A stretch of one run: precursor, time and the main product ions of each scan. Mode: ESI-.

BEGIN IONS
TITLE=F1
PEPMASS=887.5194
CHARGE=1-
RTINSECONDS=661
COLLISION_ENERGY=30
71.0490 6
85.0647 17
116.0709 19
117.0550 8
130.0862 26
131.0714 6
164.9743 4
165.0326 5
186.1504 19
230.1399 100
432.0254 4
524.5544 4
639.4766 4
656.4211 6
660.1170 5
END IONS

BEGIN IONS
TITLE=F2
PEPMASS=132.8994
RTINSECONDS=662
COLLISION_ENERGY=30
65.9972 3
68.9946 35
86.0660 3
90.0085 12
106.0034 4
106.0405 3
112.9847 14
115.0020 3
115.9200 36
132.8994 100
END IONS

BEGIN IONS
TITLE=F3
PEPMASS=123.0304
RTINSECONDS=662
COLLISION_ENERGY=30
64.0056 8
73.9397 6
79.9563 27
94.9800 9
96.0193 100
END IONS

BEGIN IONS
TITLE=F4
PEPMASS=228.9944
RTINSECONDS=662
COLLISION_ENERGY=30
52.2603 16
56.3800 15
67.4441 17
69.3511 17
71.5652 18
72.0858 20
112.9848 100
165.0278 40
END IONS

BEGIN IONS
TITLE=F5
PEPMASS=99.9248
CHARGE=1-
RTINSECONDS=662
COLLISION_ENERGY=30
55.2752 1
99.9249 100
END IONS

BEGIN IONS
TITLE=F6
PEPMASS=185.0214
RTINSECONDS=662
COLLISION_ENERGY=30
66.0085 4
90.0087 100
118.0148 3
158.0471 3
165.0271 5
168.9747 2
185.0216 18
END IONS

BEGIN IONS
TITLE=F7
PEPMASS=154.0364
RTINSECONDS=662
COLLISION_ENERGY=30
50.0667 3
66.0086 5
71.9944 3
85.0033 46
87.9994 100
91.8608 4
96.9587 3
127.0253 56
154.0378 4
END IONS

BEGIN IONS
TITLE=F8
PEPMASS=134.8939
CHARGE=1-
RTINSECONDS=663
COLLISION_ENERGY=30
99.9248 2
120.8920 1
134.8939 100
END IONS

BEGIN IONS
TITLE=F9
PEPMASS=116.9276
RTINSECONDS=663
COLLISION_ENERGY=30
66.0086 34
90.0087 7
99.9248 25
100.9249 2
116.9277 100
END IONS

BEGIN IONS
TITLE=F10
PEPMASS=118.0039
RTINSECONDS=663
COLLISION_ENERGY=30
66.0086 100
118.0041 17
END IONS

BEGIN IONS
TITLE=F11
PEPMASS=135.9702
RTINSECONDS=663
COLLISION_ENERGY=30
65.0134 22
65.9973 6
66.0085 27
79.9564 3
80.9640 16
87.9994 4
93.0198 24
99.9248 6
100.9250 6
105.9595 4
109.0032 3
135.9704 100
END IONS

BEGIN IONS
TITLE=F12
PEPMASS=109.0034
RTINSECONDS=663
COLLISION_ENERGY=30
56.7500 21
66.0085 41
76.4555 25
81.9924 100
85.6005 20
109.0034 46
END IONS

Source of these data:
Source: Homo sapiens
MS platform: Thermo Q Exactive Orbitrap
Material: cultured cells
Method: negative mode, reversed phase
Strain: T24 bladder cancer cell line
Time: 24 h
Sample: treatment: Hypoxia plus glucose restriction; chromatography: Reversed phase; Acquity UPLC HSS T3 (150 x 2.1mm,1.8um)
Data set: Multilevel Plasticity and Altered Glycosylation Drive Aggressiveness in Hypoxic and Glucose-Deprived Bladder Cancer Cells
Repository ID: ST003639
